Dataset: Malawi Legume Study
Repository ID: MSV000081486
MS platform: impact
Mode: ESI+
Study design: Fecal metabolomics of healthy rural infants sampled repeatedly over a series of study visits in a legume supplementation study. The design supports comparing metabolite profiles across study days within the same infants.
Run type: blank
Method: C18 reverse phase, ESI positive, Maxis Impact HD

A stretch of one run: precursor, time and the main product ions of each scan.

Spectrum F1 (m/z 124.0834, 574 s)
strong (>30%): 124.0864
weak (<5%): 81.0681 83.0582 84.0527

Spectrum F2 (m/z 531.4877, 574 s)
strong (>30%): 531.4865
medium (5-30%): 90.9751 158.9637 226.9510
weak (<5%): 173.9876 200.9528 283.2707 362.9297 400.9772 411.3210 430.9742 498.3198 529.3956 529.4963

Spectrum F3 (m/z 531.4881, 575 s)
strong (>30%): 531.4872
medium (5-30%): 226.9518
weak (<5%): 90.9754 157.1227 158.9653 187.0625 191.9168 226.9101 227.9551 238.9875 283.2585 485.2438 528.4946 529.4999

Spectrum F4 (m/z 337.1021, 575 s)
strong (>30%): 337.1054
medium (5-30%): 85.0157 98.1093 132.9888 198.0175 222.9909 249.1235 255.1206 293.0138 301.2396 334.2982 335.2357
weak (<5%): 169.0315 240.2294

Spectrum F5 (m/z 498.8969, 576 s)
strong (>30%): 90.9760 158.9645 226.9519 496.3334
medium (5-30%): 91.9824 102.0540 320.8607 336.9358 362.9251 383.0192 428.3431 447.2781 496.2693 496.8320

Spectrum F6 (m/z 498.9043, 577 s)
strong (>30%): 158.9630 226.9520 496.3318 496.8279
medium (5-30%): 90.9743 185.8872 226.9119 284.8221 327.8646 330.1660 362.9323 496.5235 496.7002 497.3358

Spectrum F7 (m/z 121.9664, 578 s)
strong (>30%): 121.9645
medium (5-30%): 121.0748 122.1007

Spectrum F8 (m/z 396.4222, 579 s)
strong (>30%): 396.4197
medium (5-30%): 90.9774 158.9668 226.9480 284.2856 340.3569
weak (<5%): 85.1043 130.1596 150.1025 190.9044 199.0697 328.9628 336.1334 376.2819

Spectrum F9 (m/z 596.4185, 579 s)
strong (>30%): 90.9751 158.9643 226.9525
medium (5-30%): 140.0683 157.1148 200.9521 206.1366 258.8926 260.8909 264.1803 293.8355 294.9375 362.9261 594.3213

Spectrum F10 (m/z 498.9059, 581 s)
strong (>30%): 90.9758 226.9532 496.3354 496.8459
medium (5-30%): 137.1352 139.0746 158.9628 227.9531 260.0622 294.9362 362.9279 383.1078 430.9097 496.2677

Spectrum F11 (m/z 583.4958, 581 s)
strong (>30%): 583.4941
medium (5-30%): 107.9646 135.0911 256.1074 311.7081 324.8013 418.9760 500.9421 513.3914 526.4460 544.9670 563.5446 581.4730
weak (<5%): 383.0615

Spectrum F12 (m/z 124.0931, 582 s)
strong (>30%): 107.0630

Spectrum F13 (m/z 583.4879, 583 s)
strong (>30%): 583.4924
medium (5-30%): 215.1525 218.9251 226.9567 252.8942 276.2553 282.2708 325.3288 412.9509 513.3810 522.9440 580.5479 581.3792 581.5002

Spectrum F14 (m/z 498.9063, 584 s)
strong (>30%): 158.9648 226.9523 496.3305 496.8313
medium (5-30%): 90.9778 190.9032 241.2778 294.9412 362.9273 388.8544 435.3181 456.8546 496.7003 497.3269

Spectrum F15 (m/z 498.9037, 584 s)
strong (>30%): 90.9764 158.9629 226.9508
medium (5-30%): 226.9100 362.9257 365.1421 430.9013 496.3285 496.4143 496.5233 496.7979 496.8277 497.2679 497.3232

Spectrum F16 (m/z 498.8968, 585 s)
strong (>30%): 90.9752 158.9642 226.9512 496.3344 496.8438
medium (5-30%): 82.9444 167.8250 227.9599 294.9416 340.3279 362.9303 495.8120 496.5222 497.3492

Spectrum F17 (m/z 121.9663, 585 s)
strong (>30%): 121.9661
medium (5-30%): 107.0704

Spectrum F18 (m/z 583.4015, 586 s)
strong (>30%): 583.3938
medium (5-30%): 82.9447 186.1145 194.1062 215.1537 226.9530 244.9886 327.2853 344.8719 580.5351
weak (<5%): 184.8878 191.1290 412.9940 568.6227

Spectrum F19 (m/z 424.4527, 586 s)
strong (>30%): 424.4522
medium (5-30%): 90.9769 200.1935 201.2060 218.9201 242.2855 284.9850 328.9989 422.2298 422.4402
weak (<5%): 129.9200 233.9095 239.0263 383.0229

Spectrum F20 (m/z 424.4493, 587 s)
strong (>30%): 90.9751 424.4528
medium (5-30%): 200.1994 218.9189 226.9113 226.9537 256.2653 288.9279 356.1946 422.2339 422.4431
weak (<5%): 153.0903 158.1534 163.1366

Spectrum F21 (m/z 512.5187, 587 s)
strong (>30%): 256.2635 282.2788 283.2622 509.5186
medium (5-30%): 88.0736 96.0786 175.9530 186.1428 226.9513 228.1787 253.2638 257.2691 274.2724 308.9538

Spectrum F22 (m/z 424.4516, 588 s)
strong (>30%): 424.4525
medium (5-30%): 90.9765 158.9633 422.2304
weak (<5%): 80.9478 184.8862 200.1997 218.9322 226.9495 258.9560 300.9788 310.8430 355.1432 358.9718

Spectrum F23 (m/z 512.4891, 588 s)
strong (>30%): 254.2518 256.2634 282.2810 283.2661 510.5068
medium (5-30%): 184.8857 218.9211 238.9077 241.0525 257.2664 284.2668 444.8599 469.0074 509.5059

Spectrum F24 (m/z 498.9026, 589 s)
strong (>30%): 158.9644 226.9497 496.3288 496.8363
medium (5-30%): 90.9732 111.0785 227.9582 294.9403 362.9471 418.9768 495.5865 496.5143 497.3248 497.3979

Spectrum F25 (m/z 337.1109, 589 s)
strong (>30%): 337.1070
medium (5-30%): 135.0016 335.2066
weak (<5%): 170.1246 184.8898 190.8895 198.9928 202.9948 266.9660 271.1119 277.1375 335.1435

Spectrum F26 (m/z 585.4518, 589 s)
strong (>30%): 583.3943 583.9006 585.4453
medium (5-30%): 154.0530 243.9427 244.9648 274.8922 310.3078 554.8708 572.8882 582.3787 582.8821 583.3380 583.5659

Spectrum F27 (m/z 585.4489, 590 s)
strong (>30%): 583.3909 583.9042 585.4567
medium (5-30%): 117.0885 209.0182 216.9206 226.9516 268.9732 379.1781 529.3998 582.3810 582.8817 583.4602 583.8497

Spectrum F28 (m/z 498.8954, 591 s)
strong (>30%): 90.9756 158.9642 226.9519
medium (5-30%): 101.0835 159.9669 184.8890 294.9323 317.0706 362.9234 430.9108 488.5827 496.3322 496.5079 496.8300

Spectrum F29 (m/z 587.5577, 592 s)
strong (>30%): 175.0329 186.1308 216.9251 218.9144 226.9265 226.9517 352.9024 420.8961 456.8322 584.3880 584.9097 585.0681 585.4363 585.5306

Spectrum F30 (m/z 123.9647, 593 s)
strong (>30%): 83.0584 123.9647
medium (5-30%): 84.0478 106.0653 107.0871

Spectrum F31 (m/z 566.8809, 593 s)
strong (>30%): 226.9533 362.9209
medium (5-30%): 158.9650 197.0861 282.2865 294.9444 337.1085 348.0770 363.9225 430.8689 430.9160 563.3835 564.3799 564.6028

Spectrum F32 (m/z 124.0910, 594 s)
strong (>30%): 83.0591
medium (5-30%): 82.0648 93.0054 105.9540 111.9274 121.9677

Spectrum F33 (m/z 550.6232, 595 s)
strong (>30%): 550.6296
medium (5-30%): 298.3464
weak (<5%): 184.8877 216.9212 226.9485 227.9498 243.9433 354.1967 420.7952 455.1266 509.0263 510.9860 547.4425 548.5930

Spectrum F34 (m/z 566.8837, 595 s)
strong (>30%): 90.9756 158.9634 226.9542 362.9361 430.9133
medium (5-30%): 163.0013 226.9081 236.0457 282.2769 295.9589 343.2283 432.9168 563.3834 564.3765

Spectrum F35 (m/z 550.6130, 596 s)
strong (>30%): 90.9763 120.8444 216.9250 282.2831 296.3307 298.3474 300.3588 491.0916
medium (5-30%): 81.0271 108.9843 158.9657 175.9431 243.9178 483.9540

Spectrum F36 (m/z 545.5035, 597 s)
strong (>30%): 545.5032
medium (5-30%): 158.9661 226.9555 243.9383 294.9312 298.3436 312.9991 379.9164 543.4257 543.4998 543.5309
weak (<5%): 170.0274 222.1861 226.9222

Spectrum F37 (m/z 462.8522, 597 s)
strong (>30%): 90.9752 158.9627 226.9506
medium (5-30%): 226.8738 227.9603 398.9852
weak (<5%): 108.9874 134.0871 190.9071 222.9799 283.0568 327.8843 416.3112 416.9591

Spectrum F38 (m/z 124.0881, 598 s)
strong (>30%): 124.0868
medium (5-30%): 123.0902
weak (<5%): 123.9642

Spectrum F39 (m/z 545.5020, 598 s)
strong (>30%): 545.5030
medium (5-30%): 90.9726 158.9623 226.9466 243.9454 298.3475 410.8559 542.5327 543.4343 543.5135
weak (<5%): 183.0953 235.2437 487.4112 543.1215

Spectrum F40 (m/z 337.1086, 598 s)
strong (>30%): 337.1045
medium (5-30%): 135.0028 152.0025 169.0066 169.0299 170.9734 175.0069 190.8992 195.1472 268.9805
weak (<5%): 170.0383 264.9392 266.9638 270.0749

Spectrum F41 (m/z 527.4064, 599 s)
strong (>30%): 158.9641 226.9522 525.3536
medium (5-30%): 128.9563 131.0507 193.9923 222.9744 238.9140 252.8748 362.9469 389.0257 392.8778 525.8428 527.4073

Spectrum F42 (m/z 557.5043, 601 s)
strong (>30%): 226.9502 554.8722 557.5056
medium (5-30%): 90.9747 200.9567 215.0401 216.9226 274.1848 336.9283 352.8941 554.3680 555.3762 555.4283 555.8779

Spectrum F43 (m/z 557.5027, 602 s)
strong (>30%): 557.5030
medium (5-30%): 90.9767 158.9711 216.9224 226.9523 294.9429 352.8982 554.3773 554.8763 555.3759
weak (<5%): 158.9571 217.0053 269.0097 554.5099

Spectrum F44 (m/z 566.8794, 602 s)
strong (>30%): 158.9637 226.9502 362.9244 430.9170
medium (5-30%): 183.9854 281.3055 282.2766 294.9381 320.8576 328.8972 429.1833 438.2051 564.5694 564.6234

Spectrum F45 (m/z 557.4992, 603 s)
strong (>30%): 557.5031
medium (5-30%): 200.9552 216.9233 218.9183 554.3727 554.8731 555.3791
weak (<5%): 226.9491 349.1194 422.9710 515.3168 554.1278 555.4219 555.5490

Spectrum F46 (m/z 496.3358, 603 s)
strong (>30%): 158.9646 226.9498 496.3353
medium (5-30%): 90.9760 194.9671 212.2371 257.2687 294.9317 362.9219 430.9185 493.2148 494.5623
weak (<5%): 76.0787 101.0722

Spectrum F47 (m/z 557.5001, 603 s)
strong (>30%): 554.3788 554.8732 557.5054
medium (5-30%): 120.9874 153.0672 226.9566 295.2889 323.0563 418.9878 420.9451 553.8832 554.2236 554.5680 555.3716

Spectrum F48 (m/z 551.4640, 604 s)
strong (>30%): 226.9534 298.3470 551.4642
medium (5-30%): 90.9740 178.1714 221.1411 371.4394 390.2992 412.9990 414.9765 439.6749 461.3362 522.6203 534.3541

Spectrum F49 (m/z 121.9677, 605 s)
strong (>30%): 121.9657
medium (5-30%): 122.0734 122.0967

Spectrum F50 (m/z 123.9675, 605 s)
strong (>30%): 124.0872
medium (5-30%): 123.0918 123.9639
weak (<5%): 123.0541 123.1210

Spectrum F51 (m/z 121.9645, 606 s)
strong (>30%): 121.9660
weak (<5%): 80.9388

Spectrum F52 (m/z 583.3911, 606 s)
strong (>30%): 583.3994
medium (5-30%): 118.9736 242.9263 282.2960 312.0476 327.3042 354.2367 379.9107 416.1344 416.9125 417.0146 437.1574 490.0455 554.3722

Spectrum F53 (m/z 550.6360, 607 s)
strong (>30%): 550.6310
medium (5-30%): 226.9546 298.3464
weak (<5%): 169.0369 245.0001 296.3349 299.3514 316.9833 346.9772 362.1734 469.2823 481.2497 548.4883 548.9622

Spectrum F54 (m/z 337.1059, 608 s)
strong (>30%): 337.1052
medium (5-30%): 132.9835 134.9994 181.1245 184.8887 201.9191 203.0535 226.9518 241.0836 295.0834 301.7477 335.2183
weak (<5%): 175.0831 198.9958

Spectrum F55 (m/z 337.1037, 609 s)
strong (>30%): 337.1076
medium (5-30%): 109.0996 132.9846 135.0024 187.1229 221.1425 226.9571 239.1065 269.0729 309.1204
weak (<5%): 159.9210 268.9451 335.1683

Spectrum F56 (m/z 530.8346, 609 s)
strong (>30%): 226.9514
medium (5-30%): 90.9744 158.9622 284.2636 325.2130
weak (<5%): 189.0595 258.9538 260.9805 362.9091 379.8012 482.9366 487.8087 491.0177 528.3776

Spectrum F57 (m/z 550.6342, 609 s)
strong (>30%): 550.6312
medium (5-30%): 298.3477
weak (<5%): 90.9779 93.8928 96.0343 218.9221 226.9568 282.2798 297.3362 299.3543 396.8841 497.8539 522.0922 548.6169

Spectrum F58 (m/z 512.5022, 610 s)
strong (>30%): 256.2637 283.2668 512.5090
medium (5-30%): 158.9677 184.8901 243.9406 282.2953 510.4971
weak (<5%): 135.0021 195.9737 255.2462 284.2652 306.8907 443.3018

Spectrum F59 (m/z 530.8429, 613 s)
strong (>30%): 90.9752 226.9517
medium (5-30%): 158.9633 362.9246
weak (<5%): 133.1044 227.9474 256.9585 283.2620 327.1311 394.9752 483.0153 510.9825 511.4200 530.8505

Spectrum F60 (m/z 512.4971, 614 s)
strong (>30%): 226.9504 256.2655 283.2630
medium (5-30%): 90.9767 184.8909 228.2396 243.9460 263.9550 271.2742 282.2814 284.2651 308.9007 310.9508 509.5012
